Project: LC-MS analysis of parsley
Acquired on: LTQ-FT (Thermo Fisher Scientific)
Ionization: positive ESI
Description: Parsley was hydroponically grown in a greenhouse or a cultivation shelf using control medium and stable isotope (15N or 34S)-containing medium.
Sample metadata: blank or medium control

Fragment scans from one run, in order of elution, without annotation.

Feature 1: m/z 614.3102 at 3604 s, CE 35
501.463/0.33
537.202/0.52
550.364/0.41
572.807/0.58
581.562/0.22
591.645/0.29
595.637/1.00
596.289/0.84
597.299/0.72
604.345/0.29

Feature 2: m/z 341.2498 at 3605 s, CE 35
305.267/0.04
323.348/1.00

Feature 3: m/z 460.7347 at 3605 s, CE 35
239.078/0.25
357.694/0.24
397.213/0.46
414.165/0.82
415.345/0.32
419.192/0.87
420.114/0.32
442.268/1.00
443.186/0.54
444.295/0.35

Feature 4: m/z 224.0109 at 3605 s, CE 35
152.130/0.06
153.136/0.06
182.862/1.00
200.940/0.06
206.195/0.05
207.002/0.21
208.051/0.21

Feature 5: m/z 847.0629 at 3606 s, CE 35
467.065/0.55
719.838/0.68
740.544/0.53
756.801/0.46
774.975/1.00
800.223/0.31
805.635/0.22
818.892/0.77
819.664/0.31
829.966/0.21

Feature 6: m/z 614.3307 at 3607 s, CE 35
485.443/0.25
516.438/0.22
553.422/0.51
569.259/0.26
570.861/0.24
572.913/0.19
582.602/0.20
595.399/1.00
596.190/0.62
597.057/0.45

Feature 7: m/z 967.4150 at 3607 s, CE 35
921.002/0.70
922.408/0.39
924.684/0.45
927.760/1.00
928.840/0.37
930.988/0.68
947.198/0.40
957.946/0.21
960.711/0.84
963.795/0.19

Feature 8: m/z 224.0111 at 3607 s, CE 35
153.015/0.05
182.964/1.00
195.016/0.05
205.257/0.04
206.179/0.04
207.135/0.13
207.969/0.18

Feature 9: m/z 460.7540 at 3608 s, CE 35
347.019/0.20
414.064/0.43
419.084/0.88
424.244/0.17
425.326/0.19
431.958/0.16
442.534/1.00
443.323/0.57
448.215/0.22
449.739/0.21

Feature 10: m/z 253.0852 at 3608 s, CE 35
129.087/0.20
151.046/0.60
175.106/0.34
195.167/0.32
206.999/0.24
211.103/0.50
212.101/0.30
217.072/0.23
225.180/0.45
235.264/1.00

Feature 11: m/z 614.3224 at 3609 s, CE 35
349.348/0.38
365.448/0.61
464.501/0.57
568.480/0.54
572.689/0.47
576.274/0.39
593.985/0.73
595.277/0.44
595.947/0.87
596.798/1.00

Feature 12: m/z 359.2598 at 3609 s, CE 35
318.174/0.06
323.369/0.12
340.378/0.51
341.253/1.00

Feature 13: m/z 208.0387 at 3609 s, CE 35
132.951/0.04
138.055/0.08
151.174/0.05
152.056/0.05
166.973/1.00
184.960/0.19
190.136/0.05

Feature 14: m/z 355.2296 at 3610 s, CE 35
267.228/0.04
313.027/0.05
313.882/0.37
319.392/0.07
326.405/0.67
337.353/1.00

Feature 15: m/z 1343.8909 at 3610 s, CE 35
1217.543/0.25
1251.412/1.00

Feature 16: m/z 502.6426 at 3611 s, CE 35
243.972/0.23
403.021/0.49
407.386/0.16
456.779/0.85
460.926/0.24
467.015/0.26
481.379/0.40
484.147/1.00
485.078/0.57
493.534/0.54

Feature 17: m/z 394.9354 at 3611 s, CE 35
334.346/0.05
335.305/0.12
377.379/1.00
378.397/0.08

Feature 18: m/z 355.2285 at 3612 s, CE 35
313.800/0.48
319.373/0.06
331.869/0.06
337.294/1.00

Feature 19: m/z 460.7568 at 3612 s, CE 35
324.993/0.21
386.155/0.21
399.307/0.18
405.180/0.20
414.403/0.33
419.328/1.00
425.231/0.28
430.227/0.18
442.227/0.82
443.332/0.92

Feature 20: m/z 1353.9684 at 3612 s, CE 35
1335.107/1.00
1336.717/0.17

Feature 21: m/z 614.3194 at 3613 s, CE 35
250.100/0.14
509.411/0.13
547.351/0.26
578.194/0.25
583.767/0.14
591.559/0.14
593.753/0.14
595.307/0.49
596.152/1.00
597.260/0.31

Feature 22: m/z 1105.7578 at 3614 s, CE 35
911.959/0.64
1026.350/0.72
1084.686/0.48
1086.283/1.00
1087.197/0.60
1088.720/0.55

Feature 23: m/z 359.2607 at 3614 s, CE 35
313.281/0.09
318.014/0.08
323.329/0.16
340.403/0.48
341.313/1.00
349.891/0.05

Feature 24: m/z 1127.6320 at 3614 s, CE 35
905.843/1.00
1083.066/0.85
1108.839/0.24
1114.137/0.15
1118.904/0.55

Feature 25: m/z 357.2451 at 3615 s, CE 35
316.008/0.15
321.255/0.13
328.309/0.05
339.308/1.00

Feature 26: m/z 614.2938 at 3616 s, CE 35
514.325/0.15
520.177/0.11
535.229/0.21
560.425/0.13
567.765/0.20
570.619/0.13
577.747/0.14
596.261/1.00
597.492/0.43
602.345/0.17

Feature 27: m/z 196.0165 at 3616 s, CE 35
137.969/1.00
139.069/0.10
152.040/0.06
154.064/0.04
154.998/0.85
168.093/0.05
177.028/0.05
178.139/0.07
184.236/0.16

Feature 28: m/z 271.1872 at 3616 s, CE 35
146.989/0.15
157.107/0.07
165.120/0.08
170.971/0.09
196.947/0.08
211.119/0.12
225.283/0.08
229.977/0.09
235.105/0.07
253.229/1.00

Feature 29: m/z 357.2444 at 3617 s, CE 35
171.140/0.17
241.062/0.17
263.254/0.50
303.264/0.19
310.283/0.16
311.118/0.44
315.964/1.00
321.326/0.65
327.058/0.22
340.312/0.25

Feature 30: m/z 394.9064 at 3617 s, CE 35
211.182/0.06
223.254/0.06
239.055/0.04
263.224/0.05
335.374/0.09
353.754/0.07
376.400/0.51
377.367/1.00

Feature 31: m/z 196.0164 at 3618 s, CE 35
118.961/0.05
135.159/0.05
138.039/1.00
139.074/0.16
151.128/0.06
151.877/0.08
154.882/0.95
172.855/0.05
177.041/0.08
178.105/0.13

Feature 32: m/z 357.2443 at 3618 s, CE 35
315.818/0.08
321.247/0.09
328.327/0.04
339.334/1.00

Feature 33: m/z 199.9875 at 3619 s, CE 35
158.936/1.00

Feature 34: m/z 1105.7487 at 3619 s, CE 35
621.655/0.22
823.778/0.44
1015.240/1.00
1057.722/0.15
1060.600/0.46
1065.014/0.92
1075.598/0.13
1086.397/0.27
1087.735/0.19
1090.411/0.21

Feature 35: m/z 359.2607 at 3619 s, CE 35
202.150/0.05
315.040/0.06
317.849/0.07
323.316/0.20
341.336/1.00
342.411/0.04

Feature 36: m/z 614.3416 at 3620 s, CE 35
517.016/0.53
537.346/0.54
567.575/0.20
577.564/0.25
585.650/0.19
592.592/0.32
595.468/0.64
596.269/1.00
597.655/0.32
605.424/0.60

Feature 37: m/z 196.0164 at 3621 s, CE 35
137.993/1.00
138.916/0.13
152.101/0.06
154.937/0.94
162.873/0.05
168.148/0.04
177.166/0.09
178.172/0.07

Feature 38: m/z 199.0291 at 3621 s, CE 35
69.028/0.17
81.056/0.14
82.990/0.33
92.995/0.17
94.985/0.12
97.104/0.27
107.088/0.21
111.014/0.18
121.120/0.18
157.913/1.00

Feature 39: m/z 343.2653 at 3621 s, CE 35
307.065/0.08
324.745/1.00

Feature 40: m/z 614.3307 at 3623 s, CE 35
295.205/0.53
509.621/0.60
540.690/0.39
553.437/0.49
554.116/0.47
555.269/0.43
568.489/0.40
592.960/0.56
595.645/1.00
596.617/0.70

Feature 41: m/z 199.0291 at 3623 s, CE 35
68.999/0.19
80.949/0.17
82.966/0.33
92.976/0.17
95.015/0.19
96.989/0.31
107.109/0.20
111.098/0.15
121.057/0.17
157.914/1.00

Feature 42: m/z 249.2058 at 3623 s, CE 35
100.903/0.07
115.036/0.30
117.014/0.17
133.012/0.05
173.085/1.00
174.923/0.12
193.086/0.08
208.012/0.07
226.132/0.06
231.059/0.13

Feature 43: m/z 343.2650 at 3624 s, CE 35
325.299/1.00

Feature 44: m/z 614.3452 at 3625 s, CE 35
486.296/0.41
526.143/0.54
568.893/0.56
569.692/0.43
571.927/0.55
576.431/0.63
593.865/0.52
595.018/0.75
596.218/1.00
597.129/0.91

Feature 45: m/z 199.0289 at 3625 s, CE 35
68.979/0.15
81.046/0.17
83.054/0.29
95.072/0.13
96.962/0.33
107.035/0.19
111.092/0.14
121.115/0.15
157.985/1.00
181.112/0.11

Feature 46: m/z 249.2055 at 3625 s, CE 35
100.923/0.07
114.897/0.32
117.005/0.10
133.038/0.04
173.054/1.00
174.963/0.10
207.965/0.06
231.097/0.20

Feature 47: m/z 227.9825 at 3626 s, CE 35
186.885/1.00
210.176/0.10

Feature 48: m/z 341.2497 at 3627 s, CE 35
121.076/0.04
135.073/0.05
247.275/0.06
323.261/1.00

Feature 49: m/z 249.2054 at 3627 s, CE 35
100.918/0.08
114.914/0.39
116.919/0.23
173.188/1.00
175.072/0.11
193.237/0.06
203.041/0.09
208.114/0.10
231.143/0.17

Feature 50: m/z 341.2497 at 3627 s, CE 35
123.054/0.39
136.997/0.20
194.928/0.27
247.237/0.26
287.075/0.20
288.317/0.22
297.170/0.23
302.123/0.52
307.224/1.00
333.724/0.21

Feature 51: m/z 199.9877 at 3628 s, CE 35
158.889/1.00

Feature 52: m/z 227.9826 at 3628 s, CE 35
186.870/1.00
207.159/0.06
210.149/0.06

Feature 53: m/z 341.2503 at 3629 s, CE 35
121.129/0.05
135.128/0.04
299.315/0.05
305.297/0.06
323.214/1.00

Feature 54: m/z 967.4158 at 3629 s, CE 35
542.725/0.25
784.272/0.23
854.378/0.20
879.705/0.14
886.435/0.24
921.127/0.45
940.125/0.22
948.775/1.00
949.402/0.89
950.215/0.45

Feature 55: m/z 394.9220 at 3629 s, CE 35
181.045/0.14
239.293/0.12
276.200/0.09
335.177/0.10
337.288/0.07
350.701/0.07
354.067/0.10
358.974/0.07
376.248/0.42
377.311/1.00

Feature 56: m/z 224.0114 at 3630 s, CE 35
153.099/0.11
182.867/1.00
200.861/0.13
205.249/0.04
206.144/0.06
207.182/0.23
208.141/0.17

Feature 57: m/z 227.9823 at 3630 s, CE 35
186.938/1.00
193.165/0.05
210.172/0.11

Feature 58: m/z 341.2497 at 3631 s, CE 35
121.131/0.05
323.278/1.00

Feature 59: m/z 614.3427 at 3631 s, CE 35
322.942/0.17
383.130/0.18
567.506/0.62
568.294/0.34
569.426/0.42
571.264/0.30
572.909/0.33
586.606/0.29
595.760/1.00
596.479/0.46

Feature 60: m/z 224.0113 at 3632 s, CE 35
153.108/0.06
182.937/1.00
200.800/0.11
205.183/0.06
206.008/0.07
207.072/0.27
208.032/0.17

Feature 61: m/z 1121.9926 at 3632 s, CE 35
666.171/0.09
678.115/0.10
766.168/0.07
778.011/0.11
878.248/0.16
879.194/0.09
890.351/0.18
891.307/0.07
990.137/1.00
991.148/0.05

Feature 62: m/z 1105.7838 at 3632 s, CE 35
920.619/0.57
930.519/0.21
1009.252/0.35
1051.385/0.09
1073.332/0.90
1082.132/1.00

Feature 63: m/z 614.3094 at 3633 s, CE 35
393.443/0.34
417.449/0.52
457.351/0.42
485.953/0.34
568.413/0.37
572.491/0.39
573.118/0.28
595.805/1.00
596.725/0.67
604.857/0.40

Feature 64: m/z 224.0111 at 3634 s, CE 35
153.084/0.07
182.929/1.00
200.792/0.08
206.133/0.05
207.078/0.20
208.105/0.19

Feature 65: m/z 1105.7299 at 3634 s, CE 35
634.783/0.38
848.990/0.17
861.551/0.30
1009.166/0.43
1065.210/1.00
1087.729/0.56
1090.776/0.20
1099.546/0.24

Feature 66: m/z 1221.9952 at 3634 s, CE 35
554.079/0.06
778.203/0.06
858.105/0.07
878.333/0.15
890.233/0.20
978.085/0.12
978.881/0.05
990.153/0.65
1090.155/1.00
1091.063/0.13

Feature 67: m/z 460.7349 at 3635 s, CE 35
334.304/0.10
386.998/0.09
403.360/0.12
414.373/0.38
418.009/0.09
419.040/0.57
419.731/0.19
442.246/1.00
443.154/0.68
451.946/0.28

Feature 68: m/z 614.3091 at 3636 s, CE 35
315.300/0.17
369.385/0.33
403.366/0.17
567.920/1.00
574.501/0.37
578.338/0.17
595.487/0.70
596.341/0.64
597.390/0.17
611.730/0.16

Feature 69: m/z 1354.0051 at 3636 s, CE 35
1102.040/0.52
1282.489/0.72
1324.163/1.00

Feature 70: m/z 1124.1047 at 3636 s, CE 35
778.516/0.15
852.695/0.08
878.948/0.55
890.304/0.26
985.298/0.63
992.059/0.26
1065.841/0.20
1106.216/0.28
1114.540/1.00

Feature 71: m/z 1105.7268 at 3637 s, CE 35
1016.744/0.91
1050.230/1.00
1092.589/0.86
1102.154/0.74

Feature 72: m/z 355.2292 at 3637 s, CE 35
224.949/0.04
267.022/0.05
313.866/0.51
319.184/0.04
331.699/0.09
336.321/0.26
337.245/1.00

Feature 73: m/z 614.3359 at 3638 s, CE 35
210.972/0.41
403.750/0.38
490.564/0.34
570.473/1.00
572.732/0.46
578.795/0.47
586.649/0.53
590.814/0.42
596.171/0.62
605.454/0.38

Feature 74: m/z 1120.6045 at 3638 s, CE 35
758.328/0.41
904.981/0.14
976.264/0.18
1101.988/0.31
1103.812/1.00
1110.692/0.16

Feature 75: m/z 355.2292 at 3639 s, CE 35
267.082/0.04
313.793/0.28
319.335/0.05
336.312/0.26
337.282/1.00

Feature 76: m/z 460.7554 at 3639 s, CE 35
203.974/0.12
347.176/0.13
376.142/0.14
413.928/0.48
414.720/0.20
416.983/0.12
419.228/0.30
442.396/1.00
443.158/0.56
454.306/0.17

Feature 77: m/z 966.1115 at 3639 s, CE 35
721.632/0.36
810.323/0.08
853.840/0.57
885.638/0.14
907.085/0.29
918.817/0.30
932.853/0.54
942.640/0.61
946.620/1.00
947.461/0.62

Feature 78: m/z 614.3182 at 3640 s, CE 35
423.787/0.12
516.007/0.14
567.170/0.16
568.375/0.13
580.873/0.13
590.818/0.13
595.948/1.00
597.173/0.23
601.706/0.13
602.558/0.11

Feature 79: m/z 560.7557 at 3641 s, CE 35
271.994/0.10
350.066/0.09
444.462/0.09
470.332/0.09
502.420/0.14
524.326/0.15
535.677/0.10
542.203/1.00
543.182/0.58
554.744/0.09

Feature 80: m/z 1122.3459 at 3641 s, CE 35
342.261/0.04
759.489/0.05
765.859/0.11
778.130/0.10
878.039/0.44
879.193/0.10
890.157/0.48
891.072/0.06
990.205/1.00
991.205/0.20

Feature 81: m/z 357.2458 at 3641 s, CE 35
263.302/0.07
315.929/0.09
321.286/0.11
339.343/1.00

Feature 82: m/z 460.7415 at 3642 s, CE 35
281.831/0.19
309.205/0.23
310.371/0.25
388.457/0.25
396.341/0.17
397.117/0.21
415.146/0.18
417.394/0.23
442.199/1.00
443.405/0.98

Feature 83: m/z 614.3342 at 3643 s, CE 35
367.392/0.18
545.815/0.14
567.769/0.22
568.761/0.29
573.025/0.91
577.954/0.15
585.713/0.22
593.076/0.59
593.750/0.15
596.160/1.00

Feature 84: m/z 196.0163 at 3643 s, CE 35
138.002/0.93
139.103/0.14
149.189/0.07
151.193/0.16
152.056/0.12
154.930/1.00
176.967/0.09
178.106/0.12

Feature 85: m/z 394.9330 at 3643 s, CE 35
167.037/0.50
209.136/0.07
253.227/0.30
335.394/0.41
336.295/0.06
338.754/0.07
353.352/0.08
376.445/0.43
377.456/1.00
378.413/0.07

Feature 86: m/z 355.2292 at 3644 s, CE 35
261.207/0.04
267.006/0.05
297.134/0.05
313.349/0.04
313.968/0.32
319.298/0.05
331.768/0.08
337.283/1.00

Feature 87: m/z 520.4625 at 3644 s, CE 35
312.979/0.25
369.258/0.17
433.289/0.18
440.865/0.20
479.207/0.87
488.765/0.46
496.690/0.40
501.684/0.76
502.721/0.60
503.380/1.00

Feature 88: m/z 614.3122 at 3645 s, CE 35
529.174/0.20
538.163/0.25
567.837/0.55
568.647/0.40
577.744/0.29
581.546/0.22
590.452/0.16
595.480/1.00
596.295/0.30
597.163/0.29

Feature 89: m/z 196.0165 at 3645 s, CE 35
133.137/0.05
137.998/1.00
139.155/0.12
152.012/0.05
154.978/0.93
168.216/0.05
177.098/0.06
178.084/0.06

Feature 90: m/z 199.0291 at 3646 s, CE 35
68.980/0.19
81.066/0.15
82.994/0.30
93.066/0.14
95.005/0.17
97.041/0.29
106.944/0.18
110.917/0.21
121.024/0.20
157.972/1.00

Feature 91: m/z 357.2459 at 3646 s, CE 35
315.811/0.14
339.312/1.00

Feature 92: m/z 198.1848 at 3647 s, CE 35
68.960/0.52
80.965/0.51
83.090/1.00
92.988/0.49
95.078/0.55
97.073/1.00
100.022/0.32
107.084/0.60
121.024/0.59
180.152/0.42

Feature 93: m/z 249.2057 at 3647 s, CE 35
101.057/0.04
114.891/0.39
117.044/0.15
173.090/1.00
175.053/0.08
192.957/0.05
203.224/0.05
208.054/0.06
231.053/0.17
240.207/0.04

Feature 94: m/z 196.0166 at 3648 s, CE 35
110.051/0.06
138.058/0.85
139.111/0.14
151.942/0.13
154.969/1.00
172.791/0.05
177.128/0.09
178.034/0.10
186.908/0.06

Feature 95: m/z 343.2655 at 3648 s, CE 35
325.333/1.00

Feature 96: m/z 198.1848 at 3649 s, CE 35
68.964/0.38
81.026/0.37
83.034/0.79
92.939/0.43
94.990/0.48
96.974/1.00
107.049/0.58
110.987/0.37
120.990/0.41
156.931/0.37

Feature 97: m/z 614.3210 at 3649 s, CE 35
193.107/0.11
338.356/0.12
366.996/0.17
369.221/0.16
552.739/0.10
554.817/1.00
568.979/0.26
590.859/0.24
595.894/0.29
596.716/0.32

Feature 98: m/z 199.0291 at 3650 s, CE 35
68.913/0.14
80.938/0.16
83.005/0.29
93.002/0.14
94.904/0.18
96.948/0.34
107.050/0.17
111.059/0.14
121.062/0.21
157.974/1.00

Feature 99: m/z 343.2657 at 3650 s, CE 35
307.282/0.05
325.289/1.00

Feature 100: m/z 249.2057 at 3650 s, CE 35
100.950/0.06
115.023/0.20
117.004/0.08
172.976/1.00
174.977/0.10
193.194/0.05
203.095/0.04
206.992/0.05
208.105/0.12
230.971/0.18
